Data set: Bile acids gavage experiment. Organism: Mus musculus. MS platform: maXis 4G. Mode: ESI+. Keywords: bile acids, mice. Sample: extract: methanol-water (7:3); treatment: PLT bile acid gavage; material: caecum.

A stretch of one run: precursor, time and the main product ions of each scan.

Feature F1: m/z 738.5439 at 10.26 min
738.5524 999
270.9748 85
599.5060 75
184.0730 70
164.0090 65
313.2706 48
239.0900 47
601.5317 43
260.9510 42
203.1934 35
395.2220 33
671.4544 32
353.1959 31
311.1412 30

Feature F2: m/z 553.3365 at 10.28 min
550.6245 999
497.2779 556
551.6248 360
498.2730 274
441.2142 265
142.9430 199
135.0040 104
442.2135 88
295.1579 62
179.0697 62
241.0158 61
385.1397 59
497.2159 57
551.3876 57

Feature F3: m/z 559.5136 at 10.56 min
559.5140 999
263.2603 56
216.9172 51
321.1454 46
217.9368 45
158.9704 44
150.9338 43
333.1929 42
226.9603 41
516.1257 41
307.1473 41
113.0680 38
125.1036 38
189.0352 37

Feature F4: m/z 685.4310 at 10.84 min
685.4365 999
481.2698 155
123.0459 137
181.0891 116
135.0054 93
90.9797 85
237.1082 85
413.1921 83
279.1555 82
239.0917 76
365.1839 76
482.2583 73
209.0779 64
270.9896 63

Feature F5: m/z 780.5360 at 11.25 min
184.0737 999
146.9813 128
135.0065 122
226.9537 96
184.0434 65
349.1975 63
123.0514 61
162.0631 57
295.0404 57
267.0848 52
351.1739 50
399.1311 48
426.2214 48
510.2373 48

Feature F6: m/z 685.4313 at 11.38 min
685.4261 999
123.0443 290
179.0639 126
411.1541 117
295.1577 109
381.1802 95
193.0803 93
546.4778 93
209.0774 83
449.2423 83
624.5797 79
355.1091 77
193.0459 73
341.1511 72

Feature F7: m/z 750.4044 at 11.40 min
709.3792 999
711.3804 466
710.3779 437
712.3703 201
267.1174 82
117.0908 81
423.2363 63
202.9897 53
379.2019 51
339.1612 48
221.1163 47
709.3047 47
191.0318 46
313.1982 44

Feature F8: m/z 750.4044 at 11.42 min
709.3823 999
711.3792 518
710.3874 510
712.3824 182
239.0907 69
612.4572 58
181.0884 50
367.1935 42
226.9522 40
321.2043 39
713.0496 39
193.0817 38
177.0637 37
374.2977 36

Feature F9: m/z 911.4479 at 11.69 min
226.9512 999
158.9675 143
123.0445 103
163.0024 84
635.4140 75
193.0782 69
294.9318 65
797.5825 62
291.0742 61
333.1715 56
227.9546 54
498.9132 54

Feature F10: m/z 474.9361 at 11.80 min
135.0058 999
270.9756 213
202.9900 166
473.3957 127
107.0839 77
473.3550 76
125.0150 71
175.0352 67
311.0748 66
289.1393 64
193.0833 59
160.0354 56
255.1214 56
134.0162 56

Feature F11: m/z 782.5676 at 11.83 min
184.0746 999
146.9831 105
185.0757 101
339.1693 82
294.1766 74
209.1258 72
295.1545 64
325.2102 64
147.9885 61
226.9268 61
226.9495 59
232.9095 59
122.0370 55
717.5407 55

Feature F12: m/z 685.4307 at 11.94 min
685.4284 999
137.0583 8
496.2610 8
441.2011 6
123.0490 5
552.3469 5

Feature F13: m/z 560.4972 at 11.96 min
560.4943 999
197.0608 38
191.0735 37
231.1062 37
429.0851 37
215.1795 36
557.3839 33

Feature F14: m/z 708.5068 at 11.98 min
551.3231 999
607.3844 827
495.2603 702
663.4466 506
552.3232 355
664.4495 276
608.3937 276
496.2666 205
439.1973 108
553.3268 82
665.4537 80
609.3839 57
497.2701 43
383.1441 30

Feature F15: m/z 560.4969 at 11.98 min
560.4972 999
175.0309 70
251.1143 62
193.0949 50
250.1167 47
176.0681 45
211.0981 43
181.0975 42
311.9941 42
335.0972 42
99.0507 41
263.1258 41
153.0802 40
389.2363 39

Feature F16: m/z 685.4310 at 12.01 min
685.4286 999

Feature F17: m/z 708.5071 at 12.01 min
551.3223 999
607.3870 988
495.2604 703
663.4504 632
552.3282 454
664.4466 436
608.3879 389
496.2617 195
439.1952 129
665.4572 91
553.3350 60
609.3945 60
551.2446 48
497.2555 34

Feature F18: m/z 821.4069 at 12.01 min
685.4302 999
686.4357 284
687.4294 145
193.0872 47
216.9428 42
315.0846 40
158.1155 39
555.3526 39
483.0638 38
156.0936 37
381.1733 36
675.4844 32
686.1960 32
687.5042 32

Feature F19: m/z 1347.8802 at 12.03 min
685.4308 999
686.4313 561
687.4455 107
1347.8762 74
135.0111 40
685.3613 39
687.3824 39
319.1035 38
663.4564 37
683.6946 33
804.5486 33

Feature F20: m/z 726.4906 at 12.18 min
685.4288 999
686.4337 425
687.4319 148
685.3365 42
703.4494 24
425.2128 18
351.1777 17
381.1883 16
201.0535 14
688.4460 14
383.2088 14
265.1038 13
117.0585 13
688.4855 12

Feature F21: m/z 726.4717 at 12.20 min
685.4313 999
686.4333 483
687.4402 114
158.9628 22
323.1446 18
688.4486 16
321.1310 15
542.4709 14
237.1121 14
226.9463 13
176.0659 13
367.3470 12
455.1674 12
561.4788 12

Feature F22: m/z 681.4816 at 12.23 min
607.3866 999
495.2581 950
439.1984 898
135.0009 544
270.9771 544
551.3203 526
663.4446 526
608.3797 451
497.2693 428
351.1744 360
479.2403 330
237.1100 315
169.0904 304
679.5230 282

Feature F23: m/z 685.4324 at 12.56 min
685.4360 999
616.5543 54
616.4921 48
616.4246 39
137.0629 39
627.5451 37
395.1874 35
179.0699 33
295.1114 33
431.3119 32
249.1134 31
615.4869 31
344.0079 31
376.2238 30

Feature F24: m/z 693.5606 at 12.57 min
693.5655 999
354.2624 70
353.2738 64
195.0942 61
364.2960 49
447.3140 45
340.8892 43
395.2054 43
529.3313 42
691.5292 41
158.9693 39
226.9212 38
239.1187 36
294.1686 36

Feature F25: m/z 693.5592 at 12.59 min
693.5584 999
353.2676 126
363.2833 66
237.1064 42
123.0459 40
423.2324 36
158.9627 30
135.0071 28
203.0620 26
115.0383 25
354.2541 24
364.2966 24
139.0401 23
163.1098 23

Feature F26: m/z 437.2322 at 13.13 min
437.2330 999
169.0289 95
167.0786 72
177.1277 70
259.0533 63
293.2652 59
201.0465 58
309.1632 57
435.2013 57
209.0839 54
